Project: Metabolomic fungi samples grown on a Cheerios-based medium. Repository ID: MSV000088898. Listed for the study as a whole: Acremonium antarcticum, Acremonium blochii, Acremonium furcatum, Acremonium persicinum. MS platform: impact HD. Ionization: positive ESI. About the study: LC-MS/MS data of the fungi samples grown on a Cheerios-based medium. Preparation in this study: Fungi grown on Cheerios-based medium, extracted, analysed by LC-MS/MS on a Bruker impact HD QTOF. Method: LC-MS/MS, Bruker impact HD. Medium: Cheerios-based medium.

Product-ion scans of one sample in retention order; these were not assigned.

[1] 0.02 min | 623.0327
- HIGH (>25%): 623.033 540.005 477.991 558.015
- MID (5-25%): 475.995 393.971 455.989 415.972 413.974 541.002 351.960 331.954 457.984 395.965
- LOW (<5%): 291.939 287.945 267.945 353.957

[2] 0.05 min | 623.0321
- HIGH (>25%): 623.032 540.006 477.991
- MID (5-25%): 558.016 475.994 455.988 415.970 393.970 541.010 331.954 351.961 413.982 289.946 416.955 457.978
- LOW (<5%): 478.983 395.968 329.960 269.936 353.960 309.959

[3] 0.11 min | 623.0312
- HIGH (>25%): 623.030 540.006 558.016 477.987
- MID (5-25%): 393.970 475.996 455.986 541.012 413.980 415.969 331.954 353.956 289.944
- LOW (<5%): 457.985 290.926 395.965 247.930

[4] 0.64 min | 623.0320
- HIGH (>25%): 623.033 540.008 558.018
- MID (5-25%): 477.991 475.992 455.987 541.009 415.974 393.966 331.952 413.977 351.962 353.959 457.985 478.989
- LOW (<5%): 289.943 329.959 269.936 333.948

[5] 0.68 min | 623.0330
- HIGH (>25%): 623.031 540.004 477.990 558.019
- MID (5-25%): 475.994 393.972 455.987 541.007 415.976 331.951 351.961 353.957 457.985 329.957
- LOW (<5%): 287.947 289.942 413.975 478.990 373.963

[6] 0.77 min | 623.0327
- HIGH (>25%): 623.032 540.006 477.991 558.018 475.992
- MID (5-25%): 393.970 455.988 541.009 415.972 413.977 331.953 351.956
- LOW (<5%): 457.978 290.930 373.964 292.925

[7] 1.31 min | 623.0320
- HIGH (>25%): 623.032 540.007 477.991
- MID (5-25%): 558.019 475.992 455.983 393.973 415.971 331.953 413.975 289.943 541.008
- LOW (<5%): 457.983 395.966 476.999 269.939 353.953 309.949 478.980 373.973 351.960 311.956

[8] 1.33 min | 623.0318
- HIGH (>25%): 623.034 540.006 558.016 477.990
- MID (5-25%): 413.978 475.993 393.971 541.010 455.986 415.974 331.955 351.956 457.981 289.939 395.963
- LOW (<5%): 290.926 394.967 539.945 269.936 292.922

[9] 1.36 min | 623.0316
- HIGH (>25%): 623.032 540.006 477.987
- MID (5-25%): 393.967 558.014 455.985 475.994 415.971 413.974 541.004 331.954 457.980
- LOW (<5%): 351.965 289.940 478.983 269.940 329.962 291.942 559.021 353.969 247.934 391.973 371.966

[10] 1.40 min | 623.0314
- HIGH (>25%): 623.032 540.006 477.986 558.016
- MID (5-25%): 393.968 475.993 413.977 455.988 415.973 331.956 289.944
- LOW (<5%): 351.961 541.006 478.981 457.985 414.966 291.938 395.964 329.958 353.961 416.956 559.019 391.981

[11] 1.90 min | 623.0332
- HIGH (>25%): 623.031 540.006 477.988
- MID (5-25%): 455.988 393.973 558.016 475.994 541.013 415.975 289.943 413.978 457.982 373.964 311.946 351.959 478.991 269.936 559.019 247.932
- LOW (<5%): 309.948 331.955 291.941

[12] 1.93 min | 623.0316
- HIGH (>25%): 623.031 540.005 477.988 558.020
- MID (5-25%): 455.988 475.995 393.973 413.975 541.004 351.961 415.973 289.943 331.952
- LOW (<5%): 245.939 269.939 287.951 395.970 457.991

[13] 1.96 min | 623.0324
- HIGH (>25%): 623.032 540.006 477.990 558.020
- MID (5-25%): 393.970 455.987 475.994 331.952 413.973 541.006 415.974 351.965 125.991 478.986
- LOW (<5%): 289.942 457.988 559.012 247.934 416.961 353.960 287.948 290.925

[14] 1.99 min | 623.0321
- HIGH (>25%): 623.032 540.005 558.020 477.991
- MID (5-25%): 455.989 541.008 475.993 393.971 415.971 351.958 413.975 289.940 395.964 331.955 478.987 353.956
- LOW (<5%): 391.977 349.965

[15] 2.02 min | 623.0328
- HIGH (>25%): 623.032 540.005 477.989 558.016
- MID (5-25%): 475.993 393.968 455.984 541.000 413.974 289.948 415.973 331.948 457.985 559.022 291.939 329.957
- LOW (<5%): 478.980 351.962 268.983 349.964

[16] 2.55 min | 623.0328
- HIGH (>25%): 623.033 540.008 558.016 477.989
- MID (5-25%): 342.062 475.995 455.986 393.972 413.975 331.955 415.970 541.008 329.959 364.040 343.063 457.982 395.967 289.943
- LOW (<5%): 269.938 353.954 495.993 296.058

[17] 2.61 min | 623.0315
- HIGH (>25%): 623.033 540.006
- MID (5-25%): 558.019 477.990 475.997 455.987 393.971 413.977 331.953 541.004 415.974
- LOW (<5%): 478.993 391.979 351.959 269.933 274.935

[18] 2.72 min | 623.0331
- HIGH (>25%): 623.033 540.007
- MID (5-25%): 477.990 558.018 393.971 475.995 455.991 541.007 415.971 331.956 413.978 457.983
- LOW (<5%): 559.019 351.960 289.944 395.969 494.006 291.937

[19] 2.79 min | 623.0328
- HIGH (>25%): 623.032 540.005 477.988
- MID (5-25%): 558.020 475.996 393.970 455.985 337.107 415.972 413.977 541.009 334.034 331.948 289.946 559.016
- LOW (<5%): 287.950 339.060 351.959 341.154 373.968 411.988 309.951 542.008 291.940

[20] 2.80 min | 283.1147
- HIGH (>25%): 108.044 156.011 92.049
- MID (5-25%): 130.016 110.059
- LOW (<5%): 120.055 93.052 65.039 109.048 157.012 80.050

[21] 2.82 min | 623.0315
- HIGH (>25%): 623.033 540.006 477.991 558.016
- MID (5-25%): 455.988 393.971 475.995 413.973 351.961 415.973 289.943 331.954 541.010 395.966
- LOW (<5%): 125.993 309.952 329.960 478.983 269.934 476.994

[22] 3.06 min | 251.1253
- HIGH (>25%): 189.055
- MID (5-25%): 251.125 217.047 190.055 135.079 119.086 123.079 133.099 149.092
- LOW (<5%): 177.075 151.072 153.053 123.042 155.045 97.066

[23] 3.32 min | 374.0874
- HIGH (>25%): 374.088 258.076
- MID (5-25%): 177.088 243.054 259.078 328.083 284.091 330.097 207.098 163.073
- LOW (<5%): 329.087 356.073 260.077

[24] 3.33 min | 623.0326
- HIGH (>25%): 623.035 540.006 477.991
- MID (5-25%): 558.020 475.995 393.969 455.989 415.974 541.003 413.978 457.985 331.951 411.979
- LOW (<5%): 289.940 290.933 309.165 373.965 351.965 353.957 287.947 311.947 325.161 391.975 478.973

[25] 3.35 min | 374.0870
- HIGH (>25%): 258.077 374.086
- MID (5-25%): 259.078 177.089 284.093 243.051 328.084 315.102
- LOW (<5%): 109.063 123.080 314.102 330.100 245.073 117.036 153.061 139.008 130.071 260.077 270.075 277.095 191.107 101.061 330.196 334.161

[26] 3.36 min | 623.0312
- HIGH (>25%): 623.033 540.005 477.989
- MID (5-25%): 558.017 393.969 475.993 331.952 455.988 413.977 541.005 289.945 415.976 323.147
- LOW (<5%): 457.976 291.941 351.959 353.158 269.932 321.136 352.943 245.938

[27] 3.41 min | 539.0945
- HIGH (>25%): 281.042 259.061
- MID (5-25%): 282.045 309.133 293.134 251.128 123.040 281.099 309.162 209.080 283.115
- LOW (<5%): 263.125 281.135 207.098 315.020 179.106 283.154 323.144 537.194 255.117 279.119 239.132 217.046 295.145 307.147 97.064 185.080 264.120 291.157 295.113 249.111 225.107 267.150 151.109 223.097 265.102

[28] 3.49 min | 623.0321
- HIGH (>25%): 623.032 540.007 477.991 558.018
- MID (5-25%): 475.992 413.976 393.971 415.972 455.990 541.017 269.937 559.021 457.981 353.958
- LOW (<5%): 289.943 290.930 351.963 329.955 287.951 309.167 295.111 247.935 311.140 337.166 137.058 352.944 331.951 351.198 373.960 293.140

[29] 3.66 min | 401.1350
- HIGH (>25%): 258.075 401.135
- MID (5-25%): 259.081 312.088 243.058
- LOW (<5%): 123.040 123.079 284.089 139.076 119.085 313.090

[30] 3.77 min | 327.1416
- HIGH (>25%): 258.077 243.052
- MID (5-25%): 123.042
- LOW (<5%): 113.059 97.063 209.117 139.112 325.165 123.080 173.136 230.078 225.073 101.061 121.063 259.082 137.097 153.057 124.047 163.112 215.052 108.055 139.072

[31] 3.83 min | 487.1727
- HIGH (>25%): 258.076 487.172
- MID (5-25%): 259.078 312.122 340.118
- LOW (<5%): 209.077 341.124 243.050

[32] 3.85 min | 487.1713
- HIGH (>25%): 258.076 487.167
- MID (5-25%): 259.080 209.077 181.084 197.080 137.055 213.099 267.119 485.234 211.090 312.120 188.080 255.120 237.108 295.149
- LOW (<5%): 123.041 283.111 185.110 179.068 358.136 183.059 97.063 223.095 225.113 169.044 309.127 323.114 258.119 444.197 105.070 135.079 221.114 340.117 109.063 225.075

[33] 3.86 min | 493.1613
- HIGH (>25%): 493.162 258.076 298.068
- MID (5-25%): 328.081 259.077 463.146 346.095 329.085 475.150 299.072
- LOW (<5%): 123.079 447.154 300.082 115.074 181.083 310.071 137.059 265.108 417.141 223.090 99.041 279.122 251.126 243.053 121.101 237.105 260.088 99.079 120.079 433.182 109.063 97.065 137.094 339.130 476.151 277.140

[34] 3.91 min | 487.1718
- HIGH (>25%): 258.076 487.171
- MID (5-25%): 356.076 259.078 441.164 181.084 357.082 284.088
- LOW (<5%): 374.094 209.077 97.064 179.071 123.079 373.101 137.097 153.094 165.050 206.079 121.063 123.039 357.152 243.068 260.077 137.056 197.078

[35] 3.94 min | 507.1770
- HIGH (>25%): 507.177 298.071 258.076 463.150
- MID (5-25%): 299.073 464.150 259.079 272.092 316.080 417.143
- LOW (<5%): 242.081 271.081 465.159 342.098 231.061 241.073 243.067 300.082 267.120 97.063 244.097 273.104 314.104 162.089 307.152 360.098 123.038 235.091

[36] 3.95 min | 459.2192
- HIGH (>25%): 258.076
- MID (5-25%): 259.079
- LOW (<5%): 243.053 354.132 260.082

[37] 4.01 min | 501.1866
- HIGH (>25%): 258.076 501.188
- MID (5-25%): 259.078 326.140 354.135
- LOW (<5%): 123.040 237.110 327.147 260.080 97.063 130.048 195.099 211.095

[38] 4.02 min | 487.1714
- HIGH (>25%): 258.075 487.172
- MID (5-25%): 123.043 259.079 326.137 354.125
- LOW (<5%): 260.080 123.080 197.080 209.077 137.059 151.075 357.157 125.062 97.064 99.042 211.092 175.112 267.116 377.076 251.123 107.084 113.058 159.115 356.079 179.106

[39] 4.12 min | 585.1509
- HIGH (>25%): 328.082 284.092 258.076
- MID (5-25%): 329.086 285.096 585.150 259.080
- LOW (<5%): 310.073 137.058 269.069 243.052 311.147

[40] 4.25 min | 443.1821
- HIGH (>25%): 258.076 443.180
- MID (5-25%): 259.080 243.051
- LOW (<5%): 137.057 123.042 95.087 139.076 97.064 311.145 111.081 197.076 181.083 237.110 179.071
